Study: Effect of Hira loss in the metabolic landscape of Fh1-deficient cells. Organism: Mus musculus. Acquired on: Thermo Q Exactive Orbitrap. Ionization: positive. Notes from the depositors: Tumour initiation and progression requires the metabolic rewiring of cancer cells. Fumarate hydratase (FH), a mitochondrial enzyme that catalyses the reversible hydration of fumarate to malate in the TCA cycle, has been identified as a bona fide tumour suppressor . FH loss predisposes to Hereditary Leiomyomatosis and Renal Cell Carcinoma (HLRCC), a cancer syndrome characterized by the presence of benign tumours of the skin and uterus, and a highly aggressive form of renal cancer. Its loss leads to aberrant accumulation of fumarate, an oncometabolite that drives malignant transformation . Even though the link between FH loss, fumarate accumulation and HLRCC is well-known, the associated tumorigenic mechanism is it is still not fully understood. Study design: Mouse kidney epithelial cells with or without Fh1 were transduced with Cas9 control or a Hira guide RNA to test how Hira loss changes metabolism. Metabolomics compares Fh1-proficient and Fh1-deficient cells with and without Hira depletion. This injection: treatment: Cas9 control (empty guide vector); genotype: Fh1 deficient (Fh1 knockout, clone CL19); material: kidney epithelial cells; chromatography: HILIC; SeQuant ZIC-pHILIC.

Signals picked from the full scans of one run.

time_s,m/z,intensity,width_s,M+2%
213,425.177,3.5e5,20,-
213,298.166,3.4e5,7,-
213,177.055,3.0e5,24,-
213,446.218,3.0e5,5,-
213,101.060,3.0e5,15,-
213,224.185,2.5e5,6,-
213,252.125,2.4e5,9,-
213,247.226,2.3e5,10,-
213,258.153,2.2e5,15,-
213,461.138,2.1e5,15,-
213,154.086,2.1e5,16,-
213,130.159,2.0e5,20,-
214,137.081,2.2e5,8,-
214,139.098,2.2e5,9,-
214,254.140,2.0e5,9,-
216,235.080,5.4e5,52,-
216,99.055,3.1e5,17,-
216,253.263,2.1e5,14,-
216,550.708,2.0e5,6,-
216,298.114,1.9e5,10,-
218,158.154,3.6e5,30,-
218,249.185,2.0e5,8,-
218,330.059,1.9e5,8,-
219,111.055,4.9e5,88,-
219,112.076,2.7e5,22,-
220,88.076,1.5e6,7,-
220,315.158,1.4e6,19,-
220,374.062,4.2e5,20,-
220,139.050,3.9e5,20,-
220,253.129,2.2e5,22,-
223,79.021,2.3e6,15,-
223,202.217,9.9e5,19,-
223,262.165,7.8e5,14,-
223,125.107,2.9e5,23,-
223,212.115,2.4e5,20,-
225,137.046,1.5e6,11,-
225,98.984,4.3e5,37,-
225,414.259,4.0e5,24,-
225,212.078,3.3e5,19,-
225,136.062,2.9e5,26,-
225,429.278,2.4e5,20,-
226,148.097,1.4e6,11,-
226,144.102,1.0e6,13,-
226,285.180,3.4e5,22,-
227,228.098,1.4e6,14,-
227,486.280,3.2e5,76,-
227,284.196,2.7e5,22,-
228,132.096,6.0e5,8,-
228,250.988,1.9e5,24,-
229,88.076,1.8e6,10,-
229,112.050,9.6e5,12,-
229,239.106,2.1e5,13,-
229,139.087,1.9e5,9,-
230,76.076,7.0e5,12,-
230,758.220,2.9e5,10,-
230,223.096,1.9e5,12,-
232,129.102,1.4e6,12,-
232,161.092,4.6e5,17,-
232,462.096,2.9e5,19,-
232,733.555,2.6e5,20,-
232,439.185,2.6e5,10,-
232,180.159,2.3e5,10,-
232,106.086,2.0e5,20,-
233,394.352,2.1e5,33,-
233,436.199,2.0e5,6,-
233,366.210,1.9e5,12,-
234,126.091,2.3e5,10,-
235,505.221,5.5e5,20,-
235,150.058,4.9e5,7,-
235,746.604,3.6e5,8,-
235,475.243,2.6e5,13,-
235,784.584,2.4e5,10,-
235,519.291,2.4e5,10,-
235,172.110,2.4e5,22,-
235,308.091,2.0e5,22,-
236,228.123,1.1e6,50,-
236,422.184,6.2e5,24,-
236,297.159,5.5e5,100,-
236,438.178,4.7e5,19,-
236,421.199,3.9e5,10,-
236,444.269,3.9e5,15,-
236,371.236,3.0e5,17,-
236,210.112,2.5e5,30,-
236,444.222,2.4e5,17,-
236,215.023,1.9e5,5,-
237,380.173,8.1e5,63,-
237,193.095,4.3e5,7,-
237,319.140,3.2e5,16,-
237,410.183,3.2e5,14,-
237,359.217,2.2e5,15,-
237,204.133,2.2e5,3,-
237,332.170,2.0e5,9,-
237,551.296,1.9e5,13,-
239,132.112,3.1e5,7,-
239,87.093,2.3e5,10,-
239,211.108,2.1e5,9,-
239,383.204,2.1e5,17,-
239,398.195,2.0e5,15,-
240,174.132,5.3e5,14,-
240,184.060,4.5e5,15,-
